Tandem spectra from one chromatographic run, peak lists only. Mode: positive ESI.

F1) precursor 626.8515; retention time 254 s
strong (>30%): 626.852
medium (5-30%): 623.868 623.834 623.340 616.354 551.308 489.156 479.242 283.170 210.116 177.116 166.089 134.089 133.085

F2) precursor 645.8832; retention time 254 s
strong (>30%): 221.140 210.116 177.111 166.089 133.085 89.060
medium (5-30%): 459.284 283.174 265.160 254.137 188.105 178.112 175.095 144.078

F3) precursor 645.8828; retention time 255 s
strong (>30%): 177.111 133.085
medium (5-30%): 645.885 643.224 283.169 239.150 233.078 221.140 219.126 188.102 175.096 166.088 144.078 89.058

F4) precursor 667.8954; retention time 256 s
strong (>30%): 188.104 177.112 133.086
medium (5-30%): 665.420 435.214 309.186 283.176 232.126 221.138 208.142 201.114 175.096 134.088 89.059

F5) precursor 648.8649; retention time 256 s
strong (>30%): 648.863 337.101 177.114 133.086
medium (5-30%): 647.337 645.855 337.172 327.200 283.178 210.116 188.101 175.098 166.091 89.061

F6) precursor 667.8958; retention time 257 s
strong (>30%): 177.112 133.086
medium (5-30%): 667.893 659.383 283.173 239.145 221.139 210.117 199.128 188.103 175.100 144.075 134.090 89.061

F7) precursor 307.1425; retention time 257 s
strong (>30%): 209.069 191.057
medium (5-30%): 227.079 210.074 173.047 155.038
weak (<5%): 273.153 211.073 192.058

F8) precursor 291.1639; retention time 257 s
strong (>30%): 193.092
medium (5-30%): 273.154 237.135 231.103 209.068 195.086 194.093 175.082
weak (<5%): 255.144 191.064 177.078 176.083 173.047 157.070

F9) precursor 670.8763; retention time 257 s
strong (>30%): 670.879 133.086
medium (5-30%): 668.379 667.870 325.091 283.170 211.121 210.117 188.099 181.048 177.112 173.067 166.093 89.062

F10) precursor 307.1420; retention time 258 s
strong (>30%): 209.068
medium (5-30%): 227.077 210.071 191.058 173.048 155.036
weak (<5%): 227.106 211.074 193.088 192.061 190.947 181.036 109.102

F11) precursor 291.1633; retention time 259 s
strong (>30%): 193.092
medium (5-30%): 273.154 231.106 213.096 209.067 195.088 194.093 191.059 175.081 173.046
weak (<5%): 275.156 255.143 232.106 157.072

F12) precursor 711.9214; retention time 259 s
strong (>30%): 711.919 177.112 133.085
medium (5-30%): 709.941 703.413 327.209 309.188 283.176 265.163 232.131 210.116 188.101 175.096 166.087

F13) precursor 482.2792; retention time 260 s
strong (>30%): 177.111 133.085
medium (5-30%): 479.254 463.247 365.121 349.183 283.171 233.079 221.140 210.120 199.090 166.089 144.077 89.059

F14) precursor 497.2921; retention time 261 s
strong (>30%): 221.140 177.111 133.087 89.060
medium (5-30%): 349.184 327.200 284.173 283.172 233.076 188.101 166.091 134.087 124.084 117.095

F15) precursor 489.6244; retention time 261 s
strong (>30%): 233.079 133.085 89.060
medium (5-30%): 471.248 339.097 279.161 261.113 249.139 210.113 199.116 177.111 155.102 131.074 102.067

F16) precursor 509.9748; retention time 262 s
strong (>30%): 177.113 133.085 89.061
medium (5-30%): 498.493 393.208 353.180 283.171 265.164 221.141 188.097 166.091 155.098 144.078 124.082

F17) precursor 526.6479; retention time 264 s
strong (>30%): 221.137 177.113 133.085 89.058
medium (5-30%): 393.204 349.181 327.195 317.133 283.178 265.160 178.117 175.094 166.088 144.078

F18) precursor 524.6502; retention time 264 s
strong (>30%): 177.110 133.085
medium (5-30%): 522.307 415.255 337.100 283.173 239.149 221.137 155.105 144.077 131.069 124.082 89.058 87.044

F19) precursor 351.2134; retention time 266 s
strong (>30%): 351.213
medium (5-30%): 333.200 215.021 160.043 107.050 106.068
weak (<5%): 349.199 246.862 197.011 149.095 145.057 143.018 131.069 119.048

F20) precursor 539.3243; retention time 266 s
strong (>30%): 177.111 133.085
medium (5-30%): 507.510 357.126 337.100 283.176 239.150 221.137 188.103 155.099 144.074 124.079 102.066 89.061

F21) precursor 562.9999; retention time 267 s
strong (>30%): 177.112 133.085
medium (5-30%): 525.279 351.176 337.102 309.189 283.174 232.132 221.135 178.115 175.093 102.067 89.059 87.047

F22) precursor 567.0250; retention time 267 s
strong (>30%): 177.112 133.086 89.060
medium (5-30%): 565.313 309.187 283.172 265.164 254.137 251.125 239.146 221.138 178.115 175.096 102.068

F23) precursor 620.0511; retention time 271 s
strong (>30%): 177.111 133.087 89.058
medium (5-30%): 617.258 599.324 337.103 283.172 254.137 221.138 188.100 175.092 168.098 146.097 87.046

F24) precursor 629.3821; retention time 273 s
strong (>30%): 177.113 133.087
medium (5-30%): 569.308 557.437 509.039 394.199 265.159 241.148 233.079 221.140 210.120 168.110 166.088 89.060

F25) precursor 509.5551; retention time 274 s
strong (>30%): 221.138 177.111 133.086
medium (5-30%): 481.258 437.233 349.182 309.186 283.171 188.103 178.114 166.088 134.090 124.080 89.061

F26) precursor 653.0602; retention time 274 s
strong (>30%): 337.105 177.112 133.085
medium (5-30%): 651.015 338.107 337.199 336.184 283.175 221.140 181.050 175.096 155.098 131.069 102.067

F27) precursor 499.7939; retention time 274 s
strong (>30%): 177.110 133.083 102.067 89.061
medium (5-30%): 469.757 434.499 393.209 283.174 233.078 221.138 166.085 144.078 134.092 131.069

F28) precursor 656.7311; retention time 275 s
strong (>30%): 181.049
medium (5-30%): 343.103 297.146 283.173 210.116 182.051 177.111 166.092 133.085 89.060
weak (<5%): 325.097 215.070 195.122 131.072

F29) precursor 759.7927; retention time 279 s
strong (>30%): 177.112 166.088 133.086
medium (5-30%): 353.217 283.176 265.164 232.127 221.138 210.114 199.124 188.105 178.113 144.077 117.089

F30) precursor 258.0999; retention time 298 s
strong (>30%): 215.023 197.011 163.075 105.033
medium (5-30%): 216.024 202.019 198.014 189.046 179.002 164.080 160.991 135.045 106.035 105.064

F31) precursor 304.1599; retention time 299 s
strong (>30%): 263.081 219.089 105.033
medium (5-30%): 281.086 245.069 237.040 235.090 227.059 223.085 221.067 217.073 215.024 209.067 136.085

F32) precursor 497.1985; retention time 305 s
strong (>30%): 261.109
medium (5-30%): 454.196 437.184 378.163 377.156 262.112 259.092 217.094 207.052 175.109 169.087 143.062 133.084 95.050

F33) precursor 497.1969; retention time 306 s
strong (>30%): 261.108
medium (5-30%): 497.196 444.450 437.228 377.164 319.177 305.154 262.106 259.094 247.159 211.144 177.110 164.919 133.094

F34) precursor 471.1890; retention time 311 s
strong (>30%): 262.112 261.109 259.093 245.066
medium (5-30%): 350.005 319.925 319.105 301.091 289.025 245.137 233.076 227.058 189.062 139.076

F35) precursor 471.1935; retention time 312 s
strong (>30%): 263.081 261.107 233.077
medium (5-30%): 397.147 319.110 301.092 264.083 262.117 259.085 245.069 241.065 229.069 204.099 121.103

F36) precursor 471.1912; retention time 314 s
strong (>30%): 471.186 319.109 301.093 281.092 263.079 261.108 245.070 227.058 209.046
medium (5-30%): 283.083 267.070 259.092 246.072 233.072

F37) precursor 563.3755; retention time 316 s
strong (>30%): 563.376
medium (5-30%): 561.332 480.484 337.100 293.173 261.110 177.111 133.083 89.059
weak (<5%): 452.225 385.058 371.199 352.208 168.109

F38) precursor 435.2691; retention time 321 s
strong (>30%): 435.270 433.253
medium (5-30%): 335.189 321.171 209.073 196.023 178.132 165.051 163.074 147.076 142.935 133.064 126.078 120.095

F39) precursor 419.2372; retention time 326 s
strong (>30%): 419.239
medium (5-30%): 417.239 401.029 361.233 358.175 288.848 288.163 280.161 271.083 260.134 249.154 233.077 173.058 119.047

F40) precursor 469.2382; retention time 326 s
strong (>30%): 381.088 262.112 261.108 234.081 233.075
medium (5-30%): 453.110 325.164 323.172 287.174 264.956 228.132 225.112 159.114 139.037

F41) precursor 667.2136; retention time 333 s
strong (>30%): 353.098 337.104
medium (5-30%): 609.252 354.102 338.109 335.219 335.186 227.140
weak (<5%): 549.228 489.206 355.110 339.221 143.070 131.080

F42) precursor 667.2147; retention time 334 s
strong (>30%): 353.099 337.104
medium (5-30%): 610.255 609.252 549.234 489.212 429.183 354.101 338.100 287.158 227.142 133.085 92.059
weak (<5%): 169.102

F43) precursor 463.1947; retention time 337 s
strong (>30%): 463.194
medium (5-30%): 461.245 403.142 348.112 347.108 333.176 277.182 233.077 229.074 199.025 194.907 164.915 133.094 123.039

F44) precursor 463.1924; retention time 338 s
strong (>30%): 463.192 347.107
medium (5-30%): 461.248 351.660 317.131 247.085 215.022 189.101 181.063 165.088 161.097 152.055 109.031
weak (<5%): 318.845

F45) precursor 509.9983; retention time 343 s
strong (>30%): 261.109
medium (5-30%): 507.295 451.485 448.222 351.995 337.102 311.992 277.151 276.158 269.134 263.112 262.109 210.064 137.067

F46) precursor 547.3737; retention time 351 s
strong (>30%): 337.104
medium (5-30%): 545.342 541.300 526.632 474.265 373.052 360.089 339.110 307.187 291.156 250.071 233.076 227.131 166.094

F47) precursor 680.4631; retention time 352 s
strong (>30%): 680.463 365.134 337.102
medium (5-30%): 580.268 503.203 387.232 366.135 338.104 335.217 303.267 221.137 189.108 129.071 124.077

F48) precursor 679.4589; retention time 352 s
strong (>30%): 679.458
medium (5-30%): 366.140 365.134 337.107 177.113
weak (<5%): 677.438 464.756 271.113 267.082 250.109 233.082 153.088 133.090 124.082

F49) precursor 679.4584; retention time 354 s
strong (>30%): 679.456 365.133
medium (5-30%): 366.140 337.104 335.092
weak (<5%): 367.147 351.205 341.158 338.116 337.197 292.113 283.187 175.087 133.082

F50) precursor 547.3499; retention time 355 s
strong (>30%): 338.107 337.105 233.079
medium (5-30%): 545.350 335.093 261.107 245.140 227.121 189.114 171.100 169.029 146.095 125.096 97.100

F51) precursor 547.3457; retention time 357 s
strong (>30%): 337.104 189.112
medium (5-30%): 545.282 387.232 369.231 348.757 338.110 261.105 258.922 233.076 218.085 217.144 171.100 125.094

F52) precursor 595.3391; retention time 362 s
strong (>30%): 593.263 558.347 557.317 436.168 410.219 387.232 369.218 245.135 228.128 227.126 221.139 189.111 131.070 89.059

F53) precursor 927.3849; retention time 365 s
strong (>30%): 927.383 923.010
medium (5-30%): 925.007 924.017 922.004 868.350 867.367 808.319 807.351 424.202 365.208 261.104 233.076 194.120

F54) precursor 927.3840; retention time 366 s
strong (>30%): 927.381 923.007
medium (5-30%): 925.015 924.011 922.025 868.360 867.358 786.384 366.216 335.678 261.111 176.049 163.063
weak (<5%): 245.173

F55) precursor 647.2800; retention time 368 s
strong (>30%): 438.193 437.192
medium (5-30%): 337.100
weak (<5%): 535.283 459.172 439.197 437.298 437.143 435.219 365.136 335.216 335.180 157.082 93.035

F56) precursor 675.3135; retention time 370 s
strong (>30%): 437.189 365.131
medium (5-30%): 471.265 438.194 409.105 364.179 333.203 331.189 329.157 227.130 187.092 145.105 145.031 133.083

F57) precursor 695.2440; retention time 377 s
strong (>30%): 382.133 381.131 337.098
medium (5-30%): 555.287 449.231 386.917 378.136 338.103 335.213 251.098 133.091
weak (<5%): 542.177 254.277 149.058

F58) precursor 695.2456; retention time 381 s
strong (>30%): 381.130 380.116 379.113 337.104
medium (5-30%): 383.234 383.135 382.131 339.108 338.103
weak (<5%): 541.630 383.172 305.204 227.128 111.070

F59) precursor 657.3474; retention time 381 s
strong (>30%): 341.192 340.112 339.111 338.108 337.105
medium (5-30%): 621.319 469.245 398.217 342.200 341.118 227.127 189.117 135.122 125.099

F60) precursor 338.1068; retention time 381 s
strong (>30%): 338.107 215.024 201.007 105.035
medium (5-30%): 296.149 223.158 219.015 182.990 160.988 149.060 136.924 107.041 105.067 71.966

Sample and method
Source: Homo sapiens
Instrument: maXis
Study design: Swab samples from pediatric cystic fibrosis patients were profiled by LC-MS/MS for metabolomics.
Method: maXis LC-MS/MS
Clinical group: pediatric cystic fibrosis
Study: Pediatric CF samples
Keywords: Cystic fibrosis, pediatric
